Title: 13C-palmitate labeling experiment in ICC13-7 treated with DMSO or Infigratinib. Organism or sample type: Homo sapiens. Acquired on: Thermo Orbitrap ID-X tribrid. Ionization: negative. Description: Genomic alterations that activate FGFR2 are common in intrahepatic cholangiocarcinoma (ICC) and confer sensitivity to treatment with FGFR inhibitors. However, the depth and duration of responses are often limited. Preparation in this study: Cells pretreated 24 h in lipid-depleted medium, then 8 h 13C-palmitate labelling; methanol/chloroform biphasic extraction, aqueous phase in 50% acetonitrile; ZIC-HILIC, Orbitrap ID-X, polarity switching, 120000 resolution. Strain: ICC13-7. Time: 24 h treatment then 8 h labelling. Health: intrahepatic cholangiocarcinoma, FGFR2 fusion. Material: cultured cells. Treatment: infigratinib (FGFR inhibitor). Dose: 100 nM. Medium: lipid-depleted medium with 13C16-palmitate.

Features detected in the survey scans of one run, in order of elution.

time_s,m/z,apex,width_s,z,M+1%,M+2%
1309,295.405,1.5e5,59,-,-,-
1309,579.810,1.4e5,52,1,11,-
1310,100.002,5.4e5,11,1,3,-
1310,161.976,2.4e5,5,1,0,-
1312,462.868,1.8e5,23,-,-,-
1312,368.384,1.8e5,59,-,-,-
1312,143.991,1.4e5,7,-,-,-
1312,632.792,8.7e4,52,-,-,-
1312,162.960,1.1e6,7,-,-,-
1314,389.877,6.1e5,91,-,-,-
1314,268.924,5.6e5,75,-,-,-
1314,161.976,2.8e5,25,1,0,-
1314,420.877,2.0e5,34,-,-,-
1314,408.855,1.3e5,9,-,-,-
1314,156.955,8.3e4,5,-,-,-
1315,144.975,1.4e6,5,1,1,-
1315,165.973,5.4e5,9,-,-,-
1315,134.973,1.7e5,9,-,-,-
1316,325.904,2.7e5,71,-,-,-
1316,295.907,1.4e5,48,-,-,-
1317,162.960,9.9e5,7,-,-,-
1317,165.974,2.6e5,6,-,-,-
1317,100.001,1.3e5,7,1,9,-
1319,100.002,4.8e5,7,1,2,-
1319,76.970,4.3e5,9,-,-,-
1319,312.914,3.1e5,75,-,-,-
1319,401.370,1.7e5,18,-,-,-
1319,568.832,1.6e5,52,-,-,-
1319,526.841,1.5e5,43,-,-,-
1319,335.900,1.2e5,113,-,-,-
1319,515.850,1.2e5,52,-,-,-
1319,144.975,1.5e6,5,-,-,-
1319,188.939,1.5e6,5,-,-,-
1319,162.960,1.3e6,5,-,-,-
1319,100.002,2.4e5,5,1,5,-
1319,143.991,1.2e5,16,1,1,-
1321,506.832,9.5e5,110,-,-,-
1321,165.973,4.6e5,7,-,-,-
1321,473.859,1.8e5,55,-,-,-
1321,348.888,1.7e5,61,-,-,-
